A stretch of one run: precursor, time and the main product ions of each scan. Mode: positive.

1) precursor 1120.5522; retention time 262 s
strong (>30%): 628.3312 398.1671 380.1463
medium (5-30%): 629.3349 497.2371 1120.5518 989.4562 890.3890 741.4155 251.1015 493.2293 611.3090 381.1512 223.1077 610.3210 498.2391 630.3356 891.3951 469.2414 990.4621 287.1354
weak (<5%): 399.1704 370.1742 742.4207 480.2105 762.3282 270.1077 511.2514

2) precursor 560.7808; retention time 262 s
strong (>30%): 223.1069 251.1022 380.1478 398.1681
medium (5-30%): 287.1349 270.1081 213.0861 136.0726 86.0928 132.0997 370.1742 224.1087 72.0759 399.1694 381.1469 84.0401 70.0602 252.1061 231.1716 186.0864 493.2279 185.0914 183.1122 269.1244 301.1142 293.1179
weak (<5%): 102.0503 288.1364 101.0671 497.2371 178.0844 120.0767 215.1374 271.1109 157.1305 190.0813

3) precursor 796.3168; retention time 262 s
strong (>30%): 316.1158 187.0703 159.0883 445.1583 335.1412 259.0930 352.1669
medium (5-30%): 102.0513 631.2371 298.1151 241.0821 288.1271 336.1445 317.1186 446.1622 270.1231 120.0779 417.1664 353.1718 330.1316 457.1729 427.1569 188.0722 130.0621 328.1320 166.0842 603.2422 201.0879 157.0578 358.1273 231.0975 586.2164 132.0779 144.0792 215.1397 632.2424

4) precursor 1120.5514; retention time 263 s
strong (>30%): 628.3311 398.1675 380.1468 497.2365 629.3325
medium (5-30%): 1120.5487 251.1023 741.4133 890.3883 989.4561 223.1070 610.3186 287.1356 381.1472 493.2301 611.3093 469.2416 399.1688 498.2391 630.3362 370.1737 270.1090 990.4584 891.3911
weak (<5%): 480.2096 742.4173 511.2495 213.0871 494.2314 285.1553 870.4580

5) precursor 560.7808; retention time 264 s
strong (>30%): 223.1067 251.1029 380.1468 287.1352
medium (5-30%): 398.1671 213.0869 136.0731 86.0921 270.1087 370.1737 132.0989 72.0758 224.1106 185.0915 269.1248 231.1721 215.1395 497.2343 70.0603 84.0398 120.0771 186.0869 381.1495 190.0807 101.0672 252.1049 288.1339 183.1110
weak (<5%): 102.0510 293.1129 157.1308 399.1684 178.0840 400.2199 185.1270 493.2294

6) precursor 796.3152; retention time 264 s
strong (>30%): 316.1144 187.0713 335.1390 159.0880 445.1563 120.0770 102.0506
medium (5-30%): 352.1679 86.0921 259.0954 270.1208 136.0727 336.1447 288.1272 298.1098 631.2357 188.0729 187.1464 231.0989 229.1529 166.0852 129.0988 330.1314 215.1385 353.1631 241.0833 446.1624 317.1190 201.1228 226.1207 302.1151 328.1359 160.0948 447.1648 299.1226 244.0945

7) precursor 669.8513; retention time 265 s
strong (>30%): 120.0775
medium (5-30%): 227.1024 86.0920 166.0847 129.0990 313.1556 199.1056 84.0754 70.0597 121.0816 230.1133 197.1646 136.0729 345.1429 355.2691 457.2707 197.1274 110.0680
weak (<5%): 235.1078 101.0676 215.1387 446.1916 201.1242 244.0927 84.0392 103.0507 102.0507 314.1586 357.1787 539.2513 229.1200 185.1270 242.1516 227.1772

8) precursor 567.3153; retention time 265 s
strong (>30%): 182.0789 189.0871 136.0732 86.0911 165.0518 239.1033 129.0993 155.0797 84.0760 193.0957 217.0817
medium (5-30%): 120.0787 538.3766 453.2815 159.0885 154.0483 137.0790 183.1462 126.0528 70.0593 171.1120 171.0724 396.2582 84.0389 183.0814 412.2904 327.2059 72.0745 339.2397 144.0619 201.1214 274.1017 240.1706 110.0669 214.1126 102.0504

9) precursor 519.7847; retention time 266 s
strong (>30%): 235.1197 86.0924 215.1382 207.1212 120.0774
medium (5-30%): 129.0997 197.1279 132.0992 431.2432 110.0687 136.0724 102.0502 459.2378 398.1792 273.1350 159.0885 236.1225 243.1358 322.1814 155.0789 477.2480 166.0567 268.1643 84.0759 129.0655 301.1274 449.2456 460.2399 70.0611 233.1243 208.1243 335.1714 162.0988 84.0410 229.1516 166.0851

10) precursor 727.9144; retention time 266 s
strong (>30%): 86.0922 129.0993 342.2007 229.1201 189.1209
medium (5-30%): 201.1228 120.0784 136.0741 229.1559 159.0894 84.0750 242.1842 70.0602 656.3402 343.2012 110.0681 571.2480 314.2081 455.2893 244.0922 87.0951 132.1005 457.2087 84.0400 155.0771 315.1709 553.2372 370.1761 199.1796 577.8137 316.1553 245.1255 699.3453 498.2693 583.3763 685.3312

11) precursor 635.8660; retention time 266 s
strong (>30%): 316.1863 120.0771 86.0920 185.0923 143.1148 129.0995
medium (5-30%): 171.1119 70.0594 199.1781 200.1371 215.1393 219.1324 84.0767 227.1751 228.1333 243.1360 229.1235 102.0516 226.1194 157.0965 245.1875 173.1265 197.1238 463.2557 317.1886 87.0965 245.1313 183.1120 212.1025 203.1049 244.0947 201.1373 217.1325 300.1662 132.0982 172.1148

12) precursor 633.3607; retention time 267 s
strong (>30%): 316.1873 86.0922 120.0781 143.1163 185.0905 200.1397 84.0757 129.1001
medium (5-30%): 199.1776 201.1224 219.1333 110.0674 463.2556 171.1140 173.1268 70.0596 317.1882 136.0739 159.0892 215.1366 243.1327 183.1111 132.0987 157.0959 84.0398 197.1242 116.0680 203.1036 228.1314 522.2914 226.1170 245.1286 185.1297 229.1233 187.1453 186.0953

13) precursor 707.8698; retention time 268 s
strong (>30%): 86.0921 120.0780 185.0906 415.2565 231.1697 167.0793 157.0942
medium (5-30%): 70.0598 298.1749 215.1384 280.1653 314.1529 413.2150 402.1613 201.1215 377.6849 416.2574 359.1223 308.1719 614.3848 229.1531 244.0953 427.2267 171.1102 228.1372 129.0990 232.1717 110.0678 430.1599 584.2762 500.7420 173.1283 683.3101 166.0857 252.1735 159.0882

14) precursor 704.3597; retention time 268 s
strong (>30%): 86.0918 120.0775 185.0921 167.0799 231.1714
medium (5-30%): 415.2552 298.1759 136.0733 359.1216 157.0953 280.1680 201.1214 407.2441 683.3138 173.1282 159.0894 314.1513 70.0599 244.0948 614.3776 118.0829 308.1743 571.3339 413.2125 237.1335 217.1368 500.7451 270.1829 302.1145 102.0495 341.1063 430.1528 110.0682 129.0986 427.2067 129.0636

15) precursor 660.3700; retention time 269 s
strong (>30%): 215.1390 299.1725 229.1178 201.1224 101.0668 86.0925 143.1154 129.0996 171.1115 70.0597 185.0910
medium (5-30%): 120.0767 415.2601 169.0951 136.0735 280.1696 202.1249 216.1419 342.2017 84.0405 219.1504 533.2939 188.1391 110.0694 332.1620 446.2434 157.0934 167.0789 362.2100 282.1828 271.1780 248.1405 298.1770 230.1232 300.1703 245.1294

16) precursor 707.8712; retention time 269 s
strong (>30%): 86.0921 120.0776 185.0906
medium (5-30%): 167.0797 308.1738 157.0954 70.0596 415.2577 231.1704 280.1659 173.1250 298.1777 201.1223 314.1501 237.1346 359.1205 430.1587 407.2443 129.0632 288.0854 683.3188 341.1117 614.3738 118.0835 332.1614 413.2165 244.0944 543.3406 72.0757 87.0936 252.1667 377.6787 427.2153 642.3713 69.0652 270.1834

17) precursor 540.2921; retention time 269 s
strong (>30%): 173.1267 86.0920
medium (5-30%): 201.1226 120.0778 229.1555 255.1096 263.1385 174.1288 70.0600 243.1094 84.0751 128.1038 368.1948 455.2282 110.0682 129.0993 166.0855 136.0729
weak (<5%): 155.1180 215.1405 277.1191 472.2505 417.2464 270.1443 102.0518 159.0892 538.3255 425.2243 202.1226 316.1498 532.2719 288.1541

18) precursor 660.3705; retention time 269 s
strong (>30%): 201.1226 229.1174 299.1725 415.2574 86.0916 185.0905 120.0773 215.1385 136.0728 101.0670 169.0942
medium (5-30%): 280.1653 129.0996 298.1753 171.1107 342.2037 143.1142 157.0933 167.0819 533.2962 229.1486 230.1222 242.1501 362.2106 84.0389 102.0518 202.1243 416.2594 219.1441 159.0896 410.2826 231.1717 582.3243 217.1355 332.1619 247.1422

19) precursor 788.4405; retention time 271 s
strong (>30%): 302.1346 173.0908 415.2195 243.1327
medium (5-30%): 86.0925 387.2238 215.1371 303.1396 528.3058 356.2186 145.0948 201.0859 416.2184 159.0898 397.2067 544.2648 261.1426 284.1343
weak (<5%): 314.1742 374.2281 500.3090 227.1718 244.1347 274.1408 199.1794 102.0503 120.0762 510.2870 197.1254 370.2010 431.1788 657.3567 369.2198 658.3417

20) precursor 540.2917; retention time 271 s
strong (>30%): 159.0904 229.1556 173.1256 86.0928
medium (5-30%): 120.0768 70.0602 201.1215 243.1068 136.0725 263.1370 129.0987 312.1311 130.0612 301.1582 132.0758 171.1059 385.1517 215.1354 274.1142 315.1652 87.0486 144.0775 197.1296 330.2050 166.0855 530.2549 170.0587 230.1560 110.0678 185.1623 226.0800 425.2214 84.0773 187.0901 143.1140 495.2349

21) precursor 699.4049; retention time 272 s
strong (>30%): 86.0917 229.1178 342.2031 129.0988
medium (5-30%): 201.1219 371.1916 300.1533 242.1877 571.2440 136.0750 120.0763 245.1843 143.1152 343.2098 212.1009 553.2341 70.0593 684.3337 87.0953 84.0760 315.1669 455.2875 352.1601 456.2891 132.0996 585.3012 243.1345 269.1210 230.1168 159.0903 183.1455 202.1300 183.1127 228.1358 314.2057 409.2788

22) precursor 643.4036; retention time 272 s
strong (>30%): 229.1554 201.1227 173.1260 86.0917
medium (5-30%): 215.1380 314.2049 330.2026 230.1563 415.2574 171.1117 187.1427 120.0777 70.0599 315.2116 136.0736 425.2707 129.0997 240.1348 159.0811 183.1458 202.1225 174.1273 270.1824 284.1626
weak (<5%): 416.2637 84.0752 197.1293 641.8416 312.1925 235.1089 110.0630 387.2607 294.1866 102.0509 130.0453 185.1612

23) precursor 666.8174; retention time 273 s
strong (>30%): 187.1436 86.0916 255.1449 110.0676 104.0490 465.2837 571.2298 215.1409 253.0938
medium (5-30%): 656.3152 120.0778 251.1073 312.1328 243.1058 566.3326 367.1367 514.2060 657.3236 129.1006 101.0677 188.1456 233.0966 286.1388 486.2130 256.1458 286.1219 348.2031 201.1276 313.1163 226.0827 572.2250 102.0510 368.2269 159.0891 295.1044 211.1485

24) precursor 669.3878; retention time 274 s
strong (>30%): 110.0671 86.0922 187.1430 255.1464 104.0496 465.2866 571.2261 251.1078 102.0507
medium (5-30%): 253.0909 215.1388 656.3177 243.1101 70.0606 72.0755 367.1379 120.0766 129.0980 101.0673 187.0700 349.1258 429.2018 159.0903 173.1287 217.1351 312.1319 566.3300 300.1569 188.1458 226.1152 143.1166 229.1185 233.0936 514.2001 84.0388 348.2042

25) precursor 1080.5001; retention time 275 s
strong (>30%): 641.3610 438.2376 453.2495 325.1885 642.3648
medium (5-30%): 325.1545 524.2814 212.1019 762.4153 297.1556 649.3335 454.2542 297.1909 301.1299 410.2392 464.1968 317.1794 624.3388 525.2843 617.3176 342.2124 326.1620 755.4492 430.2678 213.1014 136.0709 754.4539 299.1745 436.2219 566.3297 344.1806 439.2377 273.1378 229.1181 962.4912 84.0782

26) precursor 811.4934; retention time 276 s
strong (>30%): 229.1544 470.2624 357.1770 227.1750 583.3481 244.0932 199.1792 86.0918 555.3481 356.2185
medium (5-30%): 442.2653 471.2629 425.2437 243.1356 228.1333 295.2393 267.2432 424.2818 584.3489 341.2209 226.0825 538.3277 200.1373 358.1816 329.1806 228.1779 342.2395 70.0608 339.1712 230.1546 120.0780 216.0984 183.1110 183.1486 453.2402 200.1798

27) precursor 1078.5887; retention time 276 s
strong (>30%): 641.3620 325.1884 453.2476 438.2355 325.1535 212.1032
medium (5-30%): 642.3641 297.1938 762.4156 524.2862 454.2473 297.1554 643.3681 317.1790 242.1545 507.2658 763.4164 425.2525 439.2374 436.2203 410.2388 649.3340 624.3278 326.1544 298.1929 430.2650 326.1840 342.2076 299.1714 961.5098 280.1656 228.1320 764.4165 86.0933 625.3458 962.5098

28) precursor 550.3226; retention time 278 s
strong (>30%): 229.1544 187.1422
medium (5-30%): 70.0599 243.1092 86.0921 312.1316 230.1576 215.1384 226.0804 330.1428 295.1050 329.1848 120.0772 132.0745 311.1737 313.1218 188.1451 136.0718 425.2183 173.1268 74.0546
weak (<5%): 101.0686 199.1054 143.1166 278.0754 544.2731 443.2250 171.1103 201.1254 159.0881 397.2512 409.1786 339.1634 330.2022 398.2035 293.1604

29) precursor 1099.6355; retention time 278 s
strong (>30%): 871.4882 853.4762 639.3456 657.3585 544.2748 770.4415 854.4724 752.4344 526.2638 872.4918 243.1082 425.2150 640.3404 740.3969 556.3116
medium (5-30%): 229.1541 1099.6317 457.2431 658.3627 753.4252 443.2255 622.3250 621.3392 415.2553 329.1840 836.4547 835.4677 629.3655 771.4430 330.2025 723.3708 330.1413 758.4022 397.2501 837.4587 527.2523

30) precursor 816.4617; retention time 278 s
strong (>30%): 272.1761 315.1669 501.2459 297.1561 300.1721 287.1718 428.2525
medium (5-30%): 400.2567 483.2375 586.3328 159.0896 614.3324 596.3198 816.4597 86.0927 273.1777 255.1489 414.2154 269.1613 615.3315 203.1385 301.1743 473.2529 410.2388 456.2278 357.1894 312.1724 202.0799 187.0851 517.2983 227.1581 200.1426 727.4182 502.2498 429.2539 484.2323

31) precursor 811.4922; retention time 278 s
strong (>30%): 272.1753 297.1575 315.1671 300.1704
medium (5-30%): 428.2527 86.0917 501.2494 159.0904 400.2577 614.3294 483.2339 586.3333 473.2499 596.3187 470.2677 287.1716 410.2372 269.1601 255.1469 203.1395 568.3266 569.3104 227.1566 202.0806 699.4186 357.1924 228.1341 258.1480 551.2918 229.1501 244.0906 200.1438 383.2260 456.2253 273.1814 170.0563

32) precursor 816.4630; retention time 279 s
strong (>30%): 272.1762 315.1670 297.1559 501.2476 300.1730
medium (5-30%): 483.2370 410.2409 596.3192 586.3370 816.4641 428.2545 287.1727 614.3322 400.2582 159.0900 269.1626 273.1790 568.3299 255.1481 228.1338 484.2337 86.0924 473.2509 357.1914 202.0826 227.1685 587.3419 283.1469 699.4158 615.3297 429.2540 414.2111 200.1426 597.3197 203.1409 456.2324

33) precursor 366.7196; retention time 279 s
strong (>30%): 120.0777 86.0922 143.1156 72.0753
medium (5-30%): 171.1109 157.0949 70.0599 118.0840 167.0791 185.0922 245.1281 217.1311 314.1508 139.0828 280.1662 318.1786 270.1829 238.1174 252.1692 332.1615 300.1717
weak (<5%): 121.0815 140.0660 69.0645 219.1500 201.1199 144.1157 229.1296 155.1132 315.1530 183.1110 185.1267

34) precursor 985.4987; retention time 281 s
strong (>30%): 458.2249 415.1979
medium (5-30%): 286.1547 459.2315 571.3046 500.3045 416.2006 370.2065 258.1601 242.1480 211.1419 985.4972 229.1215 136.0733 298.1401 528.2781 86.0916 129.0998 101.0669 213.0867 324.2290 501.3220 483.2852 572.3092 399.1916 243.1319 120.0768 361.1705 270.1055
weak (<5%): 316.1404 440.2166 429.2131 172.0947 230.0826 412.2231 274.1234

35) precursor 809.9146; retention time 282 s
strong (>30%): 120.0779 177.1020 205.0968 86.0919 415.2560 185.0910 231.1687 70.0586
medium (5-30%): 280.1686 276.1342 201.1216 167.0803 308.1747 129.1003 157.0943 215.1411 314.1505 298.1771 562.3230 178.1029 416.2661 136.0726 359.1224 614.3849 231.1132 159.0896 563.3360 299.1755 333.1612 642.3857 244.0909 270.1784 143.1174 183.1141 173.0537 325.2021

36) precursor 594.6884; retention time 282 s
strong (>30%): 129.0993 86.0915 186.1220
medium (5-30%): 228.1348 120.0758 84.0769 404.2530 171.1116 398.2769 571.2560 143.1131 285.1937 212.0981 299.2079 347.2268 269.1256 200.1365 155.0775 553.2421 102.0510 159.0890 313.2185 341.2148 449.2660 229.1319 199.1787 136.0738 183.1474 110.0689 398.2312 72.0762 87.0951 201.1240 439.1933 370.2487 166.0871

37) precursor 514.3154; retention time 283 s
strong (>30%): 86.0920 143.1158 171.1113 284.1976
medium (5-30%): 120.0782 199.1776 129.0989 201.1208 227.1749 231.1710 110.0668 270.1836 207.1135 144.1190 285.1999 136.0729 87.0944 159.0911 173.1241 259.1542 84.0773 235.1117
weak (<5%): 185.1683 121.0789 228.1752 70.0609 166.0818 130.0614 326.1691 385.1887 232.1724 213.1590

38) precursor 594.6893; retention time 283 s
strong (>30%): 129.0994 86.0915 120.0774 186.1239 84.0763 228.1352
medium (5-30%): 171.1106 70.0602 299.2095 352.1690 571.2472 398.2778 72.0758 143.1160 553.2339 84.0401 404.2505 155.0784 215.1426 166.0798 200.1365 269.1241 316.1535 235.1089 136.0735 201.1219 234.1245 102.0497 370.2420 183.1104 110.0689 226.1542 132.0979 141.1012 267.1862 268.1709

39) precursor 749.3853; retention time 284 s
strong (>30%): 272.1758 297.1566
medium (5-30%): 273.1798 159.0891 287.1711 315.1670 300.1713 86.0921 269.1604 255.1494 187.0846 200.1414 202.0816 501.2485 227.1536 745.4257 298.1599 130.0620 483.2346 173.1278 746.4301 170.0594 201.1221 484.2360 301.1774 316.1700 312.1714 245.1862 357.1920 502.2516 473.2544 586.3357 160.0921 428.2481 400.2559 410.2397

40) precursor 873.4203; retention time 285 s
strong (>30%): 572.2203 388.0991 501.1832 473.1879
medium (5-30%): 643.2573 231.0607 273.0722 502.1866 86.0917 573.2243 389.1018 158.0436 644.2584 474.1930 231.1712 360.1063 185.1258 256.1669 370.0904 554.2106 455.1802
weak (<5%): 203.0653 274.0759 201.1231 574.2234 503.1876 88.0361 390.0998 483.1722 645.2625 324.0820 342.0925

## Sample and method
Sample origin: Homo sapiens
MS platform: maXis
Extract: ethyl acetate and methanol
Material: sputum
Clinical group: cystic fibrosis
Method: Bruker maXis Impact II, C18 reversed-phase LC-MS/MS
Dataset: Longitudinal CF Sputum Samples
